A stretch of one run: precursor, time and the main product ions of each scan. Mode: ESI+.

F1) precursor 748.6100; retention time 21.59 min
mz[184.063]=100
mz[185.030]=24
mz[186.008]=7
mz[748.609]=5

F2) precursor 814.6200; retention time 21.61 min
mz[184.081]=100
mz[771.504]=28
mz[185.057]=19

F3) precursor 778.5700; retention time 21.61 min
mz[393.320]=100
mz[392.350]=72
mz[394.286]=45
mz[760.630]=35
mz[386.307]=29
mz[385.310]=18
mz[387.296]=17
mz[390.288]=17
mz[759.632]=10
mz[389.338]=4

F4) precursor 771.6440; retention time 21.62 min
mz[184.021]=100
mz[753.633]=13
mz[711.548]=13

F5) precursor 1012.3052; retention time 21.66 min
mz[963.409]=100
mz[429.204]=86
mz[503.099]=75
mz[962.771]=62
mz[355.101]=37
mz[445.241]=21
mz[977.311]=18
mz[281.012]=18
mz[371.151]=14
mz[961.052]=13
mz[341.010]=11
mz[725.230]=9
mz[947.224]=9
mz[894.517]=9
mz[994.472]=8
mz[266.930]=7
mz[741.395]=6
mz[299.033]=6

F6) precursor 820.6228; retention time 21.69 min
mz[761.628]=100
mz[820.628]=64
mz[184.045]=60
mz[760.646]=29
mz[283.285]=5
mz[552.449]=5
mz[637.605]=4

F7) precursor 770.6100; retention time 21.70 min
mz[710.575]=100
mz[184.014]=80
mz[711.546]=46
mz[629.593]=43
mz[709.598]=9
mz[364.194]=7
mz[530.417]=5
mz[407.300]=5

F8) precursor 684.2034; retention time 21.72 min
mz[341.019]=100
mz[359.029]=79
mz[355.071]=69
mz[221.085]=48
mz[429.090]=40
mz[225.044]=30
mz[149.045]=30
mz[281.052]=20
mz[285.010]=20
mz[400.986]=17
mz[239.095]=14
mz[299.063]=14
mz[267.000]=9
mz[207.033]=8
mz[147.066]=8
mz[475.004]=7
mz[223.064]=7
mz[342.019]=6

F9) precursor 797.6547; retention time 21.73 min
mz[184.061]=100
mz[779.696]=11
mz[737.617]=7
mz[797.647]=6
mz[738.590]=4

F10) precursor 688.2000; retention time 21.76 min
mz[343.016]=100
mz[361.027]=82
mz[357.068]=70
mz[149.045]=45
mz[221.085]=44
mz[344.016]=43
mz[345.015]=41
mz[342.019]=38
mz[223.081]=37
mz[431.088]=37
mz[362.026]=34
mz[433.086]=31
mz[341.018]=31
mz[359.058]=30
mz[360.029]=29
mz[358.068]=29
mz[363.024]=28
mz[356.071]=27

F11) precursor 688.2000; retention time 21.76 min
mz[431.143]=100
mz[433.091]=79
mz[432.103]=57
mz[430.173]=27
mz[357.114]=23
mz[429.113]=16
mz[343.058]=13
mz[359.080]=10
mz[358.086]=9
mz[356.122]=6
mz[344.112]=6
mz[342.034]=5
mz[355.080]=5
mz[345.111]=5

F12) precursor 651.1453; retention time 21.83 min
mz[489.111]=100
mz[355.224]=71
mz[221.173]=65
mz[634.607]=40
mz[633.686]=37
mz[429.151]=37
mz[563.124]=28
mz[632.796]=24
mz[593.296]=18
mz[591.477]=16
mz[595.529]=15
mz[281.197]=12
mz[462.449]=10
mz[313.096]=10
mz[497.358]=10
mz[405.062]=9
mz[464.245]=9
mz[409.249]=8

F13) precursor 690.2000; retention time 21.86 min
mz[343.015]=100
mz[345.015]=99
mz[363.024]=84
mz[361.029]=69
mz[344.016]=64
mz[359.066]=55
mz[362.028]=53
mz[151.042]=48
mz[357.067]=40
mz[223.080]=39
mz[433.085]=37
mz[149.045]=36
mz[358.070]=32
mz[346.016]=27
mz[221.085]=25
mz[287.010]=23
mz[364.024]=22
mz[360.064]=20

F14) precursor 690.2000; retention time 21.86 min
mz[433.117]=100
mz[432.081]=46
mz[434.116]=41
mz[435.121]=41
mz[431.136]=31
mz[359.138]=16
mz[357.200]=12
mz[345.152]=12
mz[358.148]=11
mz[343.069]=7
mz[360.138]=6
mz[344.048]=6
mz[430.241]=5
mz[356.215]=4

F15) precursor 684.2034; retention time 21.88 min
mz[341.018]=100
mz[359.029]=80
mz[355.070]=70
mz[221.085]=47
mz[429.089]=41
mz[225.043]=28
mz[149.045]=28
mz[285.010]=19
mz[281.051]=17
mz[400.985]=17
mz[239.095]=14
mz[299.062]=13
mz[266.999]=9
mz[207.033]=9
mz[475.003]=7
mz[147.066]=7
mz[223.064]=6
mz[418.997]=4

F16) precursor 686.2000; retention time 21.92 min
mz[343.016]=100
mz[341.018]=94
mz[359.029]=75
mz[361.027]=71
mz[357.068]=67
mz[221.085]=64
mz[355.070]=56
mz[431.088]=56
mz[149.045]=52
mz[342.019]=50
mz[225.043]=41
mz[360.029]=37
mz[356.072]=36
mz[281.051]=23
mz[239.095]=22
mz[402.982]=21
mz[429.089]=21
mz[285.010]=21

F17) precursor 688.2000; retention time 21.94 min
mz[431.060]=100
mz[433.048]=96
mz[432.140]=61
mz[430.035]=31
mz[357.063]=24
mz[343.096]=19
mz[429.101]=14
mz[358.054]=13
mz[359.049]=10
mz[355.095]=8
mz[356.287]=8
mz[345.091]=7
mz[670.826]=6
mz[340.956]=6
mz[343.976]=6
mz[283.125]=5
mz[342.060]=5

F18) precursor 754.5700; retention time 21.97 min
mz[393.300]=100
mz[392.319]=75
mz[394.283]=56
mz[736.555]=33
mz[362.280]=24
mz[361.289]=15
mz[363.258]=14
mz[735.650]=7

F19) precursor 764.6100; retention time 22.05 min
mz[184.074]=100
mz[185.065]=27
mz[186.090]=10
mz[640.594]=8

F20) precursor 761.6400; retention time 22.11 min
mz[184.042]=100
mz[185.048]=29
mz[743.684]=19
mz[186.022]=10

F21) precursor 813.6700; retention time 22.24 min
mz[184.005]=100
mz[185.049]=19
mz[794.677]=15
mz[795.706]=11
mz[753.464]=5

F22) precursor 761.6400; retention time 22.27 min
mz[184.029]=100
mz[185.051]=27
mz[743.730]=19
mz[186.074]=11

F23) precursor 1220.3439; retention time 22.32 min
mz[1186.164]=100
mz[355.105]=65
mz[1184.992]=49
mz[811.960]=31
mz[503.185]=27
mz[789.486]=26
mz[829.734]=25
mz[816.039]=25
mz[281.012]=21
mz[504.341]=20
mz[429.196]=20
mz[430.154]=19
mz[1169.913]=19
mz[812.754]=18
mz[1050.379]=16
mz[1212.970]=15
mz[1167.733]=15
mz[371.097]=15

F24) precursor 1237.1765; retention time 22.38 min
mz[1189.088]=100
mz[832.344]=71
mz[831.292]=68
mz[1131.095]=62
mz[1203.182]=47
mz[1221.123]=46
mz[1115.203]=33
mz[923.564]=30
mz[1205.166]=22
mz[1101.192]=21
mz[924.447]=12
mz[833.356]=9
mz[1220.244]=9
mz[1202.328]=8
mz[1221.921]=6
mz[1208.992]=5
mz[1129.423]=5
mz[1027.137]=4

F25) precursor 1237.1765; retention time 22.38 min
mz[831.107]=100
mz[1188.034]=78
mz[831.878]=64
mz[1129.991]=48
mz[1220.286]=34
mz[1202.151]=21
mz[922.945]=20
mz[1114.144]=19
mz[1100.152]=15
mz[1204.233]=15
mz[1219.446]=12
mz[923.860]=8
mz[832.797]=5
mz[844.902]=5
mz[801.582]=5
mz[1203.321]=4
mz[1206.745]=4

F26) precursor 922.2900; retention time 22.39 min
mz[355.070]=100
mz[356.071]=61
mz[285.010]=40
mz[359.029]=40
mz[341.018]=38
mz[281.052]=29
mz[299.062]=26
mz[237.080]=20
mz[360.029]=20
mz[342.020]=18
mz[266.999]=17
mz[223.063]=15
mz[286.011]=14
mz[282.054]=12
mz[225.043]=11
mz[149.046]=10
mz[268.000]=8
mz[207.033]=7

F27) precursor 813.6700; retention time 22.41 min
mz[184.049]=100
mz[185.053]=23
mz[795.716]=22
mz[794.718]=9
mz[186.169]=7

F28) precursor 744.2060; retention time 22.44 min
mz[281.051]=100
mz[341.018]=74
mz[299.062]=74
mz[149.045]=65
mz[359.029]=61
mz[415.037]=60
mz[355.071]=48
mz[221.085]=48
mz[225.043]=27
mz[344.977]=19
mz[429.089]=19
mz[147.066]=17
mz[285.010]=13
mz[239.095]=13
mz[326.966]=13
mz[167.056]=8
mz[207.033]=8
mz[475.004]=7

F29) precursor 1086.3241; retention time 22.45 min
mz[1038.117]=100
mz[355.099]=39
mz[429.128]=24
mz[503.107]=19
mz[430.122]=18
mz[356.099]=17
mz[504.126]=17
mz[371.157]=11
mz[1052.478]=10
mz[1036.511]=10
mz[577.348]=9
mz[1051.682]=7
mz[445.122]=7
mz[281.090]=5
mz[1068.850]=5
mz[799.955]=4
mz[983.255]=4
mz[1021.870]=4

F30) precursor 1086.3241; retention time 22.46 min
mz[1037.317]=100
mz[503.140]=72
mz[355.040]=64
mz[429.150]=60
mz[1036.621]=39
mz[1051.257]=28
mz[281.051]=20
mz[445.149]=17
mz[577.151]=16
mz[371.132]=14
mz[1035.713]=13
mz[341.172]=13
mz[1070.116]=12
mz[799.055]=9
mz[815.176]=7
mz[267.011]=7
mz[1034.943]=6
mz[982.263]=5

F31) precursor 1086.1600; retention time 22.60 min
mz[1069.117]=100
mz[1053.109]=70
mz[1068.432]=19
mz[1052.432]=8
mz[965.070]=6

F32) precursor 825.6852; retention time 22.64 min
mz[184.028]=100
mz[807.688]=23
mz[766.577]=14

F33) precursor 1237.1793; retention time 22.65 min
mz[1188.925]=100
mz[1204.782]=52
mz[1220.995]=48
mz[1203.188]=42
mz[1205.649]=27
mz[838.390]=24
mz[800.810]=18
mz[929.987]=18
mz[834.627]=17
mz[1115.281]=16
mz[1100.922]=13
mz[973.873]=13
mz[923.823]=12
mz[978.991]=12
mz[813.628]=12
mz[856.675]=11
mz[1131.327]=9
mz[799.840]=9

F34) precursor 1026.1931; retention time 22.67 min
mz[728.924]=100
mz[149.045]=69
mz[594.936]=50
mz[221.084]=41
mz[654.901]=38
mz[534.967]=31
mz[460.952]=28
mz[400.984]=25
mz[742.976]=25
mz[668.957]=20
mz[147.066]=17
mz[281.052]=16
mz[239.095]=16
mz[225.043]=15
mz[341.020]=15
mz[418.997]=13
mz[299.062]=12
mz[608.987]=12

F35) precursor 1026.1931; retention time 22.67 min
mz[993.071]=100
mz[1009.244]=24
mz[905.028]=15
mz[1008.603]=6

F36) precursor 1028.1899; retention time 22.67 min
mz[995.192]=100
mz[1011.136]=36
mz[994.496]=19
mz[907.100]=16

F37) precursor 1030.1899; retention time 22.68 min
mz[997.088]=100
mz[1013.141]=26
mz[909.136]=10

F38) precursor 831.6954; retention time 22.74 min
mz[184.058]=100
mz[813.678]=43
mz[831.706]=25

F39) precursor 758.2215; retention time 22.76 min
mz[281.051]=100
mz[299.062]=74
mz[341.018]=71
mz[149.045]=61
mz[415.037]=58
mz[359.029]=54
mz[221.085]=48
mz[355.071]=47
mz[225.043]=28
mz[429.089]=18
mz[239.095]=16
mz[147.066]=16
mz[344.977]=15
mz[285.010]=12
mz[326.966]=12
mz[207.033]=8
mz[167.056]=8
mz[475.004]=7

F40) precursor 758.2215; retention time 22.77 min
mz[503.045]=100
mz[281.055]=80
mz[429.061]=50
mz[299.012]=14
mz[355.067]=14
mz[341.004]=13
mz[415.018]=6
mz[741.137]=5

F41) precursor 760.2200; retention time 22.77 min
mz[281.051]=100
mz[149.045]=85
mz[299.062]=73
mz[221.085]=60
mz[341.018]=53
mz[417.035]=50
mz[283.048]=49
mz[359.029]=47
mz[343.016]=46
mz[282.052]=39
mz[301.059]=37
mz[355.070]=36
mz[225.043]=35
mz[361.026]=35
mz[415.036]=33
mz[357.068]=31
mz[342.019]=30
mz[300.063]=28

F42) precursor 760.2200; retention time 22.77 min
mz[505.114]=100
mz[281.054]=73
mz[504.169]=45
mz[431.082]=42
mz[503.108]=41
mz[283.047]=40
mz[282.063]=32
mz[429.106]=28
mz[430.090]=22
mz[299.019]=14
mz[355.072]=11
mz[341.064]=10
mz[343.013]=9
mz[743.296]=9
mz[357.141]=8
mz[301.052]=8
mz[342.035]=6
mz[356.080]=5

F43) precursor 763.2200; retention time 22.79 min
mz[149.045]=100
mz[283.049]=96
mz[301.059]=79
mz[343.016]=73
mz[418.035]=65
mz[344.016]=61
mz[282.052]=59
mz[284.049]=58
mz[221.085]=56
mz[184.074]=55
mz[281.051]=54
mz[300.063]=52
mz[361.027]=51
mz[151.042]=51
mz[223.081]=44
mz[362.027]=42
mz[302.060]=40
mz[299.062]=40

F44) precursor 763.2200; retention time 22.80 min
mz[506.093]=100
mz[508.085]=78
mz[283.007]=68
mz[507.083]=62
mz[432.078]=51
mz[283.994]=46
mz[282.022]=45
mz[505.090]=41
mz[431.037]=34
mz[281.051]=32
mz[433.083]=30
mz[434.094]=26
mz[285.005]=24
mz[638.581]=18
mz[746.216]=18
mz[504.161]=18
mz[358.075]=14
mz[343.041]=14

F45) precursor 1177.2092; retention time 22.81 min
mz[1143.160]=100
mz[1129.131]=62
mz[1041.175]=49
mz[792.665]=45
mz[1161.263]=20
mz[1145.224]=20
mz[1055.267]=16
mz[967.119]=13
mz[1071.189]=10
mz[1128.252]=9
mz[1040.212]=7
mz[953.267]=7
mz[1142.006]=6
mz[884.074]=5
mz[1160.114]=5

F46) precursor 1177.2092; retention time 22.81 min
mz[1142.257]=100
mz[1040.193]=69
mz[1128.338]=62
mz[1127.726]=33
mz[1141.654]=32
mz[1160.132]=23
mz[1143.928]=21
mz[1070.182]=16
mz[1039.251]=15
mz[1054.189]=15
mz[966.189]=8

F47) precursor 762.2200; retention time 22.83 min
mz[283.049]=100
mz[149.045]=93
mz[343.015]=72
mz[301.059]=69
mz[281.051]=67
mz[417.036]=57
mz[299.062]=57
mz[357.068]=56
mz[221.085]=52
mz[361.028]=51
mz[282.052]=48
mz[151.042]=39
mz[300.061]=36
mz[225.043]=36
mz[223.081]=35
mz[342.019]=32
mz[419.036]=28
mz[341.019]=27

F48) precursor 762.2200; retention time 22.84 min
mz[507.109]=100
mz[505.108]=83
mz[283.018]=78
mz[506.125]=62
mz[281.059]=53
mz[431.115]=43
mz[282.074]=39
mz[433.072]=32
mz[432.096]=25
mz[504.161]=21
mz[284.044]=20
mz[357.113]=19
mz[284.982]=19
mz[745.169]=18
mz[301.070]=17
mz[430.143]=15
mz[503.070]=13
mz[299.082]=11

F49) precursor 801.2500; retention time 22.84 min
mz[184.027]=100
mz[782.863]=19
mz[185.068]=15
mz[783.802]=7

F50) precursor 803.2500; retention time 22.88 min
mz[184.074]=100
mz[185.077]=20
mz[186.078]=15

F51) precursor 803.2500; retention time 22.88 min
mz[184.055]=100
mz[759.583]=27
mz[185.034]=18
mz[760.568]=17
mz[785.732]=15
mz[186.051]=13
mz[784.751]=12
mz[679.505]=7
mz[661.590]=4

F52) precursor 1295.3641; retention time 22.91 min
mz[1260.979]=100
mz[355.063]=67
mz[429.142]=45
mz[1261.598]=23
mz[722.452]=21
mz[1266.101]=19
mz[504.032]=17
mz[357.006]=17
mz[1243.983]=16
mz[282.268]=10
mz[1108.190]=10
mz[356.217]=10
mz[822.682]=10
mz[503.159]=9
mz[725.002]=8
mz[658.499]=7
mz[740.594]=7
mz[1244.939]=7

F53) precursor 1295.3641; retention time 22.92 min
mz[1260.212]=100
mz[355.122]=22
mz[430.181]=11
mz[1258.984]=10
mz[1244.353]=9
mz[429.027]=8
mz[445.138]=8
mz[341.099]=7
mz[888.700]=7
mz[1020.037]=6
mz[281.130]=5
mz[578.213]=4
mz[359.884]=4

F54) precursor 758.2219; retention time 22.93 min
mz[281.051]=100
mz[341.018]=76
mz[299.062]=76
mz[149.045]=68
mz[415.037]=60
mz[359.029]=59
mz[221.085]=49
mz[355.071]=47
mz[225.043]=30
mz[429.090]=20
mz[344.977]=18
mz[147.066]=17
mz[239.095]=16
mz[285.010]=14
mz[326.967]=9
mz[207.033]=9
mz[475.004]=8
mz[167.056]=7

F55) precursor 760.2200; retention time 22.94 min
mz[281.051]=100
mz[149.045]=96
mz[299.062]=82
mz[221.084]=63
mz[341.018]=52
mz[283.048]=51
mz[359.029]=43
mz[417.036]=43
mz[343.016]=42
mz[355.070]=38
mz[282.052]=37
mz[225.043]=37
mz[357.067]=36
mz[184.073]=35
mz[301.059]=34
mz[415.037]=32
mz[361.027]=32
mz[416.038]=26

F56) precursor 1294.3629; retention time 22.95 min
mz[1259.021]=100
mz[429.188]=58
mz[355.010]=45
mz[503.316]=29
mz[280.938]=25
mz[844.239]=18
mz[1234.634]=17
mz[1276.752]=15
mz[1122.192]=15
mz[1012.294]=15
mz[972.853]=14
mz[1008.607]=13
mz[948.180]=13
mz[1111.947]=12
mz[982.664]=11
mz[895.405]=11
mz[1226.955]=11
mz[1275.957]=11

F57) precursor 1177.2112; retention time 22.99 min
mz[1161.092]=100
mz[1143.255]=45
mz[1129.154]=40
mz[1145.217]=17
mz[1071.333]=16
mz[1142.109]=14
mz[1055.365]=14
mz[1041.375]=10
mz[1159.867]=9
mz[1040.711]=8
mz[1119.743]=6
mz[833.194]=5
mz[1141.107]=4

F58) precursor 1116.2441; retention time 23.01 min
mz[1009.207]=100
mz[993.160]=92
mz[630.613]=70
mz[1099.207]=58
mz[1067.346]=52
mz[612.709]=37
mz[954.773]=30
mz[1081.407]=25
mz[1083.335]=19
mz[262.329]=17
mz[792.751]=17
mz[1008.550]=16
mz[979.112]=16
mz[614.790]=12
mz[1066.450]=12
mz[1098.007]=10
mz[905.218]=9
mz[355.113]=7

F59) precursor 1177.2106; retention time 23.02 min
mz[1160.332]=100
mz[1128.067]=66
mz[1142.324]=38
mz[1159.638]=32
mz[1040.057]=26
mz[1117.547]=24
mz[822.766]=17
mz[1070.172]=14
mz[1064.998]=14
mz[1158.811]=13
mz[1054.182]=12
mz[1144.211]=11
mz[689.445]=10
mz[1118.985]=10
mz[952.000]=8
mz[846.494]=8
mz[949.140]=7
mz[896.885]=7

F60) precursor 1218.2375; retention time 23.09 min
mz[819.832]=100
mz[825.909]=79
mz[1200.866]=31
mz[1159.024]=29
mz[790.264]=27
mz[533.482]=25
mz[1087.370]=23
mz[821.681]=21
mz[806.627]=21
mz[810.444]=19
mz[968.787]=18
mz[1031.944]=18
mz[638.772]=18
mz[640.507]=17
mz[1183.966]=16
mz[907.722]=13
mz[570.406]=13
mz[1175.475]=13

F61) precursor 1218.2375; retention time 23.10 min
mz[1158.749]=100
mz[1157.389]=60
mz[1187.361]=58
mz[930.620]=49
mz[1053.711]=48
mz[652.609]=48
mz[916.749]=47
mz[708.690]=41
mz[898.799]=38
mz[473.299]=38
mz[1116.212]=37
mz[1175.816]=32
mz[811.733]=32
mz[1160.049]=31
mz[1000.663]=30
mz[1013.742]=29
mz[981.869]=29
mz[658.402]=28

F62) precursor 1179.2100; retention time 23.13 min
mz[1072.300]=100
mz[1056.235]=50
mz[1003.556]=49
mz[1120.728]=45
mz[817.582]=36
mz[496.778]=32
mz[1059.690]=32
mz[848.770]=29
mz[911.994]=26
mz[721.504]=24
mz[895.448]=24
mz[1104.920]=22
mz[631.415]=21
mz[514.193]=21
mz[898.715]=18
mz[1041.286]=17
mz[1132.934]=15
mz[474.476]=12

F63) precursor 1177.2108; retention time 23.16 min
mz[836.916]=100
mz[1160.925]=53
mz[1119.038]=37
mz[1143.269]=33
mz[1032.763]=28
mz[851.797]=28
mz[971.603]=26
mz[875.789]=21
mz[1041.263]=21
mz[1035.095]=20
mz[847.725]=19
mz[821.645]=19
mz[837.871]=16
mz[992.042]=15
mz[1096.936]=15
mz[814.240]=13
mz[1129.347]=13
mz[1071.370]=12

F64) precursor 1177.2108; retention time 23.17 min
mz[1159.088]=100
mz[1160.104]=89
mz[1054.429]=37
mz[932.853]=36
mz[1160.746]=34
mz[789.593]=34
mz[894.590]=28
mz[395.466]=23
mz[1134.552]=19
mz[891.539]=18
mz[835.670]=18
mz[1070.359]=16
mz[1131.862]=15
mz[1089.269]=15
mz[1075.872]=15
mz[1119.093]=14
mz[1094.008]=13
mz[1105.707]=13

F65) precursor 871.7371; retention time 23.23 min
mz[688.559]=100
mz[812.625]=50
mz[871.750]=36
mz[813.670]=29
mz[689.570]=11
mz[854.117]=9
mz[633.407]=7
mz[854.855]=4

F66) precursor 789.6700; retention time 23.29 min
mz[184.050]=100
mz[185.037]=18
mz[770.734]=14
mz[771.690]=13
mz[186.018]=4

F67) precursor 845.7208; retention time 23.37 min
mz[816.089]=100
mz[816.833]=71
mz[827.786]=61
mz[836.431]=33
mz[683.899]=30
mz[837.356]=24
mz[682.919]=23
mz[758.150]=22
mz[630.666]=20
mz[184.121]=18
mz[757.068]=18
mz[530.070]=15
mz[786.971]=15
mz[662.412]=14
mz[607.385]=14
mz[461.385]=13
mz[460.454]=12
mz[623.153]=12

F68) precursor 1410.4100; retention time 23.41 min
mz[835.864]=100
mz[1165.085]=46
mz[1392.333]=41
mz[1361.929]=28
mz[1204.054]=27
mz[623.837]=21
mz[1322.305]=20
mz[633.522]=19
mz[1355.484]=18
mz[851.951]=17
mz[810.112]=17
mz[749.776]=15
mz[751.698]=14
mz[837.877]=12
mz[550.669]=11
mz[1247.203]=10
mz[1323.494]=10
mz[984.763]=10

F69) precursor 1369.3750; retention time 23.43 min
mz[1335.336]=100
mz[1334.504]=47
mz[429.156]=34
mz[355.107]=30
mz[430.086]=29
mz[503.151]=25
mz[1333.519]=23
mz[356.114]=16
mz[431.139]=16
mz[1187.601]=14
mz[341.029]=13
mz[447.273]=12
mz[371.146]=11
mz[341.891]=10
mz[1318.159]=10
mz[1361.558]=9
mz[766.543]=9
mz[1337.055]=8

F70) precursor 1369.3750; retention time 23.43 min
mz[1334.525]=100
mz[1333.708]=88
mz[355.158]=66
mz[429.097]=40
mz[430.151]=32
mz[503.222]=27
mz[504.083]=16
mz[863.093]=14
mz[1351.475]=14
mz[577.142]=13
mz[810.921]=11
mz[766.009]=10
mz[911.154]=10
mz[876.263]=9
mz[1095.223]=9
mz[719.091]=9
mz[838.778]=8
mz[953.181]=8

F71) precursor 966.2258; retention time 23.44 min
mz[149.045]=100
mz[669.957]=98
mz[221.085]=66
mz[668.957]=56
mz[595.938]=50
mz[594.939]=36
mz[534.970]=34
mz[535.971]=34
mz[225.044]=26
mz[239.095]=24
mz[460.951]=24
mz[461.953]=23
mz[147.066]=23
mz[281.051]=22
mz[222.084]=20
mz[150.044]=15
mz[400.985]=14
mz[401.984]=14

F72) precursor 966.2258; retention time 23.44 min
mz[668.957]=100
mz[149.045]=87
mz[221.085]=74
mz[594.937]=66
mz[534.971]=47
mz[460.951]=40
mz[225.043]=29
mz[239.095]=25
mz[281.051]=24
mz[147.066]=24
mz[299.061]=20
mz[400.986]=18
mz[475.003]=12
mz[341.017]=11
mz[167.056]=10
mz[355.069]=9
mz[608.988]=8
mz[359.029]=8

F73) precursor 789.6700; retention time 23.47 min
mz[184.040]=100
mz[185.040]=24
mz[771.657]=16
mz[186.000]=7
mz[770.747]=5

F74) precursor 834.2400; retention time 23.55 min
mz[355.071]=100
mz[357.068]=67
mz[356.071]=54
mz[221.085]=49
mz[281.051]=41
mz[149.045]=30
mz[299.062]=30
mz[417.036]=20
mz[415.037]=18
mz[239.095]=16
mz[283.049]=15
mz[282.052]=15
mz[341.018]=14
mz[225.043]=13
mz[222.085]=13
mz[301.059]=13
mz[416.037]=13
mz[359.029]=12

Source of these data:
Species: Homo sapiens
Instrument: LTQ Velos ETD
This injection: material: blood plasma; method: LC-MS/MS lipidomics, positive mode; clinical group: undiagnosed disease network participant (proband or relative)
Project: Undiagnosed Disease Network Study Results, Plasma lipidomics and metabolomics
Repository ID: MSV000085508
